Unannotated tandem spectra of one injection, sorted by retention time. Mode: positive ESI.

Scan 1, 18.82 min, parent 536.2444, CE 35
- 277.1070,999
- 260.0298,111
- 281.1583,79
- 503.3266,58
- 415.9691,54
- 527.8098,48
- 241.9806,46
- 519.1311,41
- 403.1770,32
- 415.1083,24
- 282.2557,21
- 519.9663,17
- 341.9879,17
- 421.0089,13
- 330.0573,10

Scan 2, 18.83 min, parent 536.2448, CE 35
- 277.0772,999
- 260.1873,94
- 518.4575,58
- 503.1577,55
- 348.2398,44
- 519.2243,43
- 406.7745,34
- 281.1472,31
- 489.3345,31
- 504.1686,27
- 520.0304,22
- 421.9474,11

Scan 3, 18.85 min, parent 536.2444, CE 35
- 277.1287,999
- 260.2120,153
- 281.3343,73
- 242.1914,58
- 518.3821,43
- 470.7952,34
- 519.0527,33
- 407.9036,27
- 406.2746,25
- 503.3583,25
- 460.3439,21
- 243.0513,20
- 375.2051,18
- 504.1088,16
- 351.1674,10
- 340.9793,10

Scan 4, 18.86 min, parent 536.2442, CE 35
- 277.0735,999
- 260.2141,200
- 282.2021,60
- 518.6876,57
- 503.8754,29
- 519.6509,20
- 406.8115,19
- 242.0869,18
- 499.7483,15
- 390.3103,15
- 517.3293,13
- 361.3777,11

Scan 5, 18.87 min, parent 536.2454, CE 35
- 277.0506,999
- 242.0927,74
- 518.7363,74
- 260.1976,68
- 519.6286,42
- 280.9643,29
- 517.9188,14
- 426.2090,14
- 446.2855,14
- 281.9853,11

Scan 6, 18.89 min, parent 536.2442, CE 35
- 277.1118,999
- 260.1985,143
- 242.0107,51
- 518.5222,35
- 502.9282,26
- 526.3617,14

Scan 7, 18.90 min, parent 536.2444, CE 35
- 277.0691,999
- 260.1904,145
- 242.1656,45
- 518.7512,40
- 520.0832,36
- 519.3596,36
- 281.1638,26
- 407.7801,24
- 500.3306,14
- 504.2615,12

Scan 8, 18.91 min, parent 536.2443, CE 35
- 277.0791,999
- 260.1729,191
- 518.9536,95
- 281.0806,54
- 420.0304,46
- 520.0031,41
- 374.8304,36
- 349.3456,28
- 310.3098,27
- 349.9897,24
- 282.1342,20
- 503.8625,13

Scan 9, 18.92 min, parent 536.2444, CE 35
- 277.0262,999
- 260.0253,90
- 281.0289,56
- 241.9839,49
- 518.9113,40
- 503.2870,30
- 408.0697,28
- 519.9889,23
- 503.9517,16
- 413.3792,11

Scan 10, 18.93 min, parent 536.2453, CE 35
- 277.0302,999
- 260.1010,240
- 518.6335,175
- 242.0798,63
- 281.2038,55
- 407.3409,54
- 406.6941,36
- 504.2231,35
- 421.2356,31
- 519.8140,24
- 500.9697,19
- 285.2497,17
- 475.1021,12

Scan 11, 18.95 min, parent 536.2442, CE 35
- 277.0989,999
- 260.1151,108
- 242.2201,68
- 518.2509,24
- 281.1935,13
- 406.4187,12

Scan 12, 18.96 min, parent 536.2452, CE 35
- 277.1211,999
- 260.1762,168
- 518.9596,56
- 281.1328,41
- 518.2982,19
- 282.2591,18
- 242.1988,18
- 503.1087,17

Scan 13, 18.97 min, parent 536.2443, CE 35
- 276.9974,999
- 260.1431,158
- 518.9587,46
- 518.3405,28
- 242.0822,23

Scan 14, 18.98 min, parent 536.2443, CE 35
- 277.1144,999
- 519.0480,187
- 260.1971,155
- 281.2444,121
- 282.0947,98
- 342.1095,60
- 519.8953,60
- 242.1086,60
- 447.1587,60
- 276.0771,52
- 517.3350,51
- 518.1977,41
- 217.2654,40
- 369.0108,39
- 261.0117,34
- 406.6779,33
- 374.2386,32
- 503.2237,31
- 419.2312,29
- 339.4199,27
- 405.2532,24
- 266.1297,24

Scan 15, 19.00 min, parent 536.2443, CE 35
- 277.1261,999
- 260.1216,227
- 518.1984,74
- 242.1817,63
- 281.1811,34
- 518.8868,24
- 519.9008,21
- 517.4036,15
- 476.7467,13
- 396.6607,10

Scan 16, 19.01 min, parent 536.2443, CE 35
- 277.0746,999
- 260.1944,145
- 518.4891,103
- 242.1663,44
- 281.0684,27
- 503.7619,12

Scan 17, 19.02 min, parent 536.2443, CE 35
- 277.0867,999
- 260.2245,144
- 518.3029,59
- 242.0457,27
- 281.1323,18
- 519.3345,16

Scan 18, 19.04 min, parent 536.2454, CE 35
- 277.0727,999
- 260.2118,139
- 519.0155,67
- 518.2135,51
- 281.0401,42
- 241.9527,41
- 503.0626,21
- 406.9236,20
- 282.2314,18
- 519.9250,16
- 356.3200,16
- 177.1812,14
- 362.8820,13
- 490.4115,12

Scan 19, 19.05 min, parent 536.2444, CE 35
- 277.1373,999
- 260.1120,115
- 242.2320,45
- 518.7600,34
- 281.1665,12

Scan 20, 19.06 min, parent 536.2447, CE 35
- 277.0985,999
- 518.3940,780
- 519.0666,554
- 502.9792,509
- 520.0061,498
- 406.3453,433
- 281.1506,254
- 282.2404,240
- 289.2917,240
- 338.1889,178
- 517.5658,163
- 461.1790,147
- 259.9286,146
- 407.1203,137
- 187.2128,135
- 298.1969,127
- 381.3535,103
- 252.7126,91
- 242.2086,83
- 462.1835,81
- 465.2539,80
- 287.2105,79

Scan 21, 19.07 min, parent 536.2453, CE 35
- 277.0949,999
- 519.7029,303
- 281.1567,172
- 282.0611,118
- 517.5679,110
- 242.1922,89
- 504.0685,85
- 408.3404,76
- 276.3140,75
- 468.1227,61
- 518.4542,61
- 217.1662,61
- 492.2839,58
- 350.3629,46
- 356.3052,43
- 491.1064,42
- 222.0273,42
- 344.0672,42
- 335.1500,41
- 391.1590,40
- 225.2131,40
- 322.7818,38

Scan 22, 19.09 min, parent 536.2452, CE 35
- 277.1913,999
- 260.2363,189
- 242.0991,113
- 281.1488,112
- 519.8445,92
- 518.7880,76
- 517.9506,74
- 503.8994,66
- 502.8518,61
- 449.8778,47
- 298.7723,29
- 432.8708,27
- 313.8372,21
- 282.0134,18
- 445.1499,15
- 416.1512,14
- 383.2349,13
- 432.1035,13
- 354.2225,13
- 330.2299,12
- 338.2473,10

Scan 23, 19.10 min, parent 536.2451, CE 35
- 277.1455,999
- 518.7434,210
- 281.1110,107
- 260.1082,105
- 520.0381,84
- 502.9803,73
- 503.8482,41
- 242.0123,37
- 298.6891,27
- 282.1163,21
- 338.1602,19
- 406.1654,18
- 356.3111,16
- 375.2028,16
- 300.0760,14
- 517.1256,12
- 419.0744,12
- 369.4091,11
- 406.7821,11

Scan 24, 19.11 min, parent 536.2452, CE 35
- 277.0332,999
- 518.8156,142
- 260.1259,139
- 281.0121,109
- 281.9804,65
- 519.8793,57
- 242.2443,55
- 503.1666,51
- 406.9019,35
- 503.9035,32
- 473.2787,24
- 419.4184,24
- 459.0779,21
- 490.1567,20
- 425.6877,18
- 404.3449,17
- 342.0681,17
- 299.8674,16
- 421.1475,15
- 516.2525,15
- 203.0335,13
- 491.4340,13

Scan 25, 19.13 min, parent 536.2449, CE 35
- 277.0190,999
- 260.1824,175
- 407.0174,138
- 518.7476,118
- 281.1584,86
- 504.0585,70
- 242.2048,68
- 406.3859,66
- 282.2012,65
- 519.7200,63
- 517.1437,57
- 503.0520,53
- 405.1896,33
- 375.2598,23
- 369.1037,21
- 388.3632,20
- 408.1638,20
- 424.0358,14
- 374.0719,12
- 416.1411,12
- 460.0845,11
- 320.0650,11

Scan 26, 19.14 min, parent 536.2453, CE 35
- 277.1866,999
- 282.0577,557
- 520.0321,398
- 281.2602,382
- 519.1309,339
- 374.2524,256
- 406.0268,226
- 526.1777,213
- 407.2617,202
- 503.8411,184
- 435.1254,130
- 465.3453,123
- 518.0707,117
- 503.0965,111
- 276.2731,105
- 512.1581,102
- 278.0498,100
- 329.7153,95
- 508.4387,92
- 353.2102,88
- 405.0160,82
- 392.4214,78

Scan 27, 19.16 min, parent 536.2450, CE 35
- 277.0441,999
- 519.1425,390
- 280.9906,354
- 519.9214,267
- 282.1609,240
- 518.2705,180
- 407.0133,176
- 504.0199,145
- 517.1428,112
- 483.2094,95
- 502.8218,78
- 405.7234,74
- 316.1142,70
- 407.8984,70
- 298.1763,64
- 461.1353,56
- 278.0270,51
- 260.0879,50
- 417.3709,40
- 439.0617,39
- 299.0474,36
- 371.4143,35

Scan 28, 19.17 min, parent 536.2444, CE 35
- 518.8571,999
- 281.0742,875
- 519.8425,482
- 504.0345,466
- 277.0260,434
- 407.6877,425
- 502.8483,310
- 282.1896,294
- 375.0447,287
- 406.7391,280
- 492.2529,195
- 278.1039,183
- 517.1901,152
- 518.0253,143
- 405.1699,125
- 276.3464,108
- 394.1592,97
- 389.0903,93
- 434.9149,90
- 209.0926,87
- 438.2295,82
- 239.0344,82

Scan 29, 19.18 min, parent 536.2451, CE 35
- 519.8380,999
- 503.1368,956
- 281.2413,894
- 518.1737,796
- 504.2020,713
- 519.0061,681
- 405.3805,538
- 479.2637,483
- 407.0573,425
- 282.1785,408
- 298.2527,339
- 387.4238,317
- 347.0753,303
- 310.3812,255
- 505.1340,252
- 334.2072,236
- 481.1046,236
- 375.1331,222
- 423.2670,216
- 421.8733,201
- 392.2630,200
- 277.1420,189

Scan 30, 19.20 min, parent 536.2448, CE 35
- 281.0538,999
- 518.8958,974
- 277.0901,914
- 502.8604,902
- 503.9652,704
- 518.1964,520
- 375.1644,489
- 516.1799,385
- 483.3118,380
- 282.1738,348
- 407.3258,308
- 479.1313,299
- 519.6346,278
- 517.1522,251
- 391.2675,249
- 457.4453,245
- 429.8629,235
- 406.6556,219
- 526.5011,177
- 388.0056,174
- 423.4657,170
- 402.0605,166

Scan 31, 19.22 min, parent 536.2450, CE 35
- 277.1220,999
- 406.3582,761
- 281.0732,415
- 519.0116,323
- 518.3615,302
- 502.9406,283
- 519.7235,236
- 492.4139,168
- 479.0109,155
- 503.8236,143
- 356.0160,136
- 407.3633,133
- 276.1357,133
- 517.2972,128
- 455.1393,116
- 260.2058,111
- 356.9760,104
- 375.1209,96
- 242.0552,92
- 501.1506,91
- 516.0084,88
- 488.9412,87

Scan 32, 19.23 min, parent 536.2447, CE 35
- 276.9633,999
- 518.8167,384
- 406.4290,256
- 281.2122,233
- 502.8050,193
- 517.1960,111
- 518.2070,107
- 405.2815,105
- 479.3575,100
- 260.2437,88
- 519.9451,83
- 242.2192,71
- 407.1626,53
- 503.5993,45
- 477.8992,44
- 282.1578,42
- 499.0478,38
- 314.1700,38
- 489.1344,37
- 516.0786,34
- 469.4487,33
- 380.0512,33

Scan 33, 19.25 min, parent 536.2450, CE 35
- 277.1802,999
- 518.9855,567
- 281.1588,523
- 406.8920,332
- 518.3245,252
- 405.4201,189
- 260.2700,188
- 406.2672,185
- 502.7842,179
- 479.1345,179
- 282.2033,174
- 519.8835,150
- 517.3749,126
- 503.6956,122
- 298.6935,110
- 458.3892,86
- 242.1351,75
- 516.1361,68
- 526.9277,65
- 459.6646,64
- 497.7173,62
- 511.7781,62

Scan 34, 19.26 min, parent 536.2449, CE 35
- 277.0308,999
- 281.1125,549
- 518.7993,488
- 502.9322,263
- 489.0711,218
- 405.9655,206
- 517.1120,155
- 275.9517,152
- 519.8666,137
- 407.2683,129
- 282.0005,126
- 260.1953,121
- 429.9644,97
- 503.9427,91
- 490.2787,90
- 479.4208,67
- 500.6821,65
- 492.2898,65
- 275.0388,62
- 518.0544,62
- 356.2889,60
- 527.5322,59

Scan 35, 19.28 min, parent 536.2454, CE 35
- 277.0173,999
- 518.9288,464
- 281.0084,408
- 406.1606,326
- 479.1133,269
- 502.8847,174
- 518.2554,139
- 490.1183,134
- 282.1171,130
- 519.8383,122
- 503.9458,110
- 404.8448,109
- 492.4007,108
- 259.9796,96
- 407.0289,92
- 502.2826,88
- 517.3107,87
- 527.1675,83
- 488.9898,64
- 521.6232,59
- 526.3000,56
- 276.3110,51

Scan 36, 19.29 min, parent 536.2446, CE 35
- 277.1165,999
- 281.0606,422
- 518.9898,410
- 478.9113,376
- 406.3813,360
- 518.2555,236
- 502.9229,215
- 282.0970,149
- 405.0063,143
- 520.0251,141
- 489.9998,123
- 527.1159,115
- 503.8281,108
- 276.2146,104
- 407.2677,102
- 492.3253,100
- 260.1827,93
- 488.7315,91
- 298.9208,86
- 524.6251,85
- 375.0592,80
- 388.3862,74

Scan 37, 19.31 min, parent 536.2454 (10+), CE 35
- 277.0948,999
- 518.6851,637
- 478.9658,496
- 281.0236,491
- 406.0800,361
- 406.9056,353
- 502.8908,286
- 519.8616,276
- 489.9695,228
- 282.1779,190
- 503.9880,176
- 260.1534,151
- 517.3605,149
- 488.8413,146
- 298.4801,140
- 492.1968,128
- 526.1436,122
- 470.5682,116
- 520.9800,111
- 276.0613,111
- 405.0844,109
- 479.8528,105

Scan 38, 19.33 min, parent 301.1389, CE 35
- 282.1284,999
- 283.1995,653
- 219.1297,617
- 284.1868,613
- 175.1846,310
- 254.9458,266
- 237.0356,214
- 258.3127,208
- 205.0671,175
- 259.1114,131
- 203.0304,128
- 128.1731,125
- 291.2963,111
- 256.0598,110
- 251.9523,79
- 292.2061,78
- 234.7835,73
- 130.1747,69
- 224.1197,67
- 277.1958,64
- 243.8518,61
- 271.9313,52

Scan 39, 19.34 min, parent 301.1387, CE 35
- 283.1288,999
- 282.1273,976
- 219.1902,667
- 284.1693,541
- 175.2123,409
- 255.0105,392
- 259.0323,311
- 236.7641,274
- 251.2019,160
- 258.0555,156
- 242.2005,138
- 256.1310,136
- 264.2629,120
- 227.8978,106
- 202.9703,91
- 205.0010,86
- 157.0971,81
- 214.0464,69
- 226.1597,63
- 201.1422,60
- 214.7685,55
- 211.0618,54

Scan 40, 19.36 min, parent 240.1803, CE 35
- 195.0914,999
- 196.1208,72

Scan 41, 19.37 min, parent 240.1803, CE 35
- 195.0799,999
- 196.1939,66

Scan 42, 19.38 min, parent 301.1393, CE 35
- 282.1169,999
- 284.2426,883
- 283.2202,776
- 219.1028,555
- 175.0531,391
- 128.0887,263
- 258.9640,231
- 258.1680,217
- 255.0718,207
- 236.9281,177
- 251.7948,173
- 254.1473,167
- 203.0932,114
- 272.8386,102
- 256.1794,95
- 265.2229,92
- 223.9933,88
- 271.1066,87
- 183.1618,82
- 205.0298,77
- 242.1512,74
- 201.0800,69

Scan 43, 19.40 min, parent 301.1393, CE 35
- 282.2422,999
- 284.1785,890
- 219.0406,702
- 283.1374,555
- 236.8614,340
- 175.0539,322
- 255.0854,317
- 128.1533,263
- 258.0761,187
- 256.1748,168
- 259.0965,130
- 205.0105,125
- 260.0657,115
- 254.0326,109
- 130.0764,104
- 242.1847,93
- 228.0673,87
- 277.0942,83
- 280.7429,82
- 257.1100,77
- 250.8423,58
- 203.0907,54

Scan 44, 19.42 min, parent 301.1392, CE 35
- 283.2015,999
- 284.1705,924
- 282.1356,816
- 175.0978,742
- 219.0098,676
- 259.0781,430
- 236.9268,403
- 255.2105,338
- 128.1645,310
- 254.2269,185
- 258.2216,175
- 130.1439,160
- 256.1469,134
- 286.2981,102
- 205.1659,96
- 203.1847,95
- 260.0560,93
- 280.8033,89
- 273.1326,89
- 242.0273,82
- 202.0751,81
- 264.0900,80

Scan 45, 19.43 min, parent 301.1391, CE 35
- 284.0789,999
- 282.1102,818
- 283.0858,675
- 219.0377,588
- 175.1754,556
- 259.1748,332
- 128.1281,309
- 236.9392,221
- 255.2941,174
- 258.1278,168
- 254.3133,130
- 204.9754,110
- 292.2446,98
- 257.2108,89
- 235.0290,76
- 228.1612,74
- 157.1788,49
- 203.1179,47
- 240.0465,46
- 171.1057,46
- 201.2300,42
- 212.1070,41

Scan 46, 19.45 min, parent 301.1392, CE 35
- 282.0631,999
- 284.1187,946
- 283.0799,757
- 175.2021,592
- 219.1972,394
- 255.1534,372
- 128.0404,364
- 259.0230,288
- 258.1183,207
- 290.8127,137
- 254.2302,134
- 242.0926,116
- 251.8230,112
- 237.2689,108
- 204.9984,107
- 266.2137,88
- 276.7816,87
- 240.2320,86
- 260.0220,78
- 256.2162,72
- 257.1023,66
- 139.0256,63

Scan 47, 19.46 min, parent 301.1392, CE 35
- 283.1105,999
- 282.0384,895
- 284.1599,841
- 219.0707,664
- 175.1777,523
- 259.0738,398
- 128.0094,295
- 255.0655,225
- 230.1519,179
- 258.2583,173
- 203.0174,130
- 237.1306,126
- 256.0696,122
- 271.0168,105
- 291.0706,104
- 130.1447,101
- 254.0312,101
- 204.9693,96
- 272.9445,76
- 134.1236,72
- 178.9899,66
- 195.9365,61

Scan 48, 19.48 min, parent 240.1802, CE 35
- 195.0883,999
- 196.1076,65

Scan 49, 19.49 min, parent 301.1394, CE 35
- 282.1459,999
- 283.1846,991
- 284.0939,786
- 219.0809,557
- 258.1128,320
- 175.1072,306
- 259.0769,295
- 255.0322,267
- 237.1814,222
- 128.0333,199
- 203.1633,179
- 205.0635,143
- 256.0533,138
- 253.9345,109
- 241.1116,91
- 134.1779,90
- 264.1442,82
- 212.8001,82
- 222.1832,71
- 185.1293,68
- 204.2476,64
- 223.2819,62

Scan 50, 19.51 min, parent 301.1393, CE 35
- 282.0632,999
- 284.2483,897
- 283.1368,703
- 219.1192,588
- 259.1173,446
- 175.1754,308
- 255.1632,257
- 258.2435,209
- 237.0640,191
- 263.9716,132
- 256.2056,126
- 260.9612,106
- 205.0755,90
- 270.8904,87
- 254.0899,78
- 291.7404,75
- 236.2016,74
- 260.0770,74
- 139.1480,70
- 275.1118,63
- 179.0954,56
- 187.2206,55

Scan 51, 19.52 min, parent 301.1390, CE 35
- 282.0983,999
- 283.2092,733
- 284.2722,544
- 219.1086,539
- 175.1302,421
- 259.0138,385
- 255.1791,254
- 204.1354,209
- 128.0781,195
- 257.2612,144
- 291.9879,137
- 258.0585,134
- 256.2077,128
- 264.1597,121
- 237.0567,120
- 202.0739,107
- 254.2662,104
- 290.8076,83
- 139.0798,82
- 292.8884,77
- 243.1347,69
- 201.0607,67

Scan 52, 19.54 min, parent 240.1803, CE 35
- 195.0916,999
- 196.1836,66

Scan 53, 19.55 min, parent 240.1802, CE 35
- 195.0793,999
- 196.1261,55

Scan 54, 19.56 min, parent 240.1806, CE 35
- 195.1226,999
- 196.2129,69

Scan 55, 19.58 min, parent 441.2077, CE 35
- 324.8560,999
- 423.8835,234
- 262.2828,97
- 162.9853,96
- 289.0682,49
- 270.9513,44
- 145.0612,38
- 325.9568,21
- 288.3367,12

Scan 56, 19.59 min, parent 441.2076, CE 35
- 324.9033,999
- 424.0416,214
- 262.2196,94
- 162.9507,84
- 288.9969,64
- 423.3090,48
- 271.0085,45
- 145.0115,40
- 325.9727,21
- 422.0916,16

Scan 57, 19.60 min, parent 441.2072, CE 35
- 324.9192,999
- 424.0866,177
- 262.1613,99
- 162.9655,74
- 423.2599,63
- 288.8990,47
- 270.9183,34
- 145.0510,33
- 325.9603,14

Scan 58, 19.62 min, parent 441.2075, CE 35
- 324.9142,999
- 424.0671,225
- 262.2040,124
- 163.1406,74
- 288.9404,64
- 145.1162,43
- 270.9385,34
- 423.1476,34
- 261.3263,23
- 326.0025,14

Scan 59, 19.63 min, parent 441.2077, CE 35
- 324.8724,999
- 423.9718,225
- 261.9869,141
- 163.1560,76
- 289.0306,63
- 144.9996,42
- 271.0008,41
- 423.0872,33
- 326.1198,18
- 288.3354,11

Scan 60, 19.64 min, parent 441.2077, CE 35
- 324.8939,999
- 424.0739,191
- 262.1204,115
- 163.0184,93
- 289.0789,57
- 271.0255,47
- 423.2843,43
- 144.9570,40
- 326.0143,18
- 234.7923,12

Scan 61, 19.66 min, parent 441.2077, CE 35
- 324.8871,999
- 423.9567,213
- 262.0886,130
- 162.9965,93
- 288.8358,55
- 144.9269,43
- 270.9731,39
- 423.1760,31
- 261.1028,23
- 325.8188,22

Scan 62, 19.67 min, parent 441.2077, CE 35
- 324.9041,999
- 423.8918,238
- 262.2036,137
- 163.0352,100
- 288.8096,60
- 271.0667,43
- 145.0099,36
- 326.0123,15
- 422.8579,15
- 424.9690,12

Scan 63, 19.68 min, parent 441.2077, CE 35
- 324.9475,999
- 423.9851,233
- 262.1264,136
- 162.9949,86
- 144.9437,52
- 270.9535,37
- 289.1118,37
- 326.0150,34
- 422.9708,30
- 234.8761,16
- 425.1693,15
- 396.3646,15

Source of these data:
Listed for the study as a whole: Lotus japonicus, blank sample
Instrument: LTQ-FT (Thermo Fisher Scientific)
This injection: ecotype: MG-20; organism: Lotus japonicus; tissue: flower
Project: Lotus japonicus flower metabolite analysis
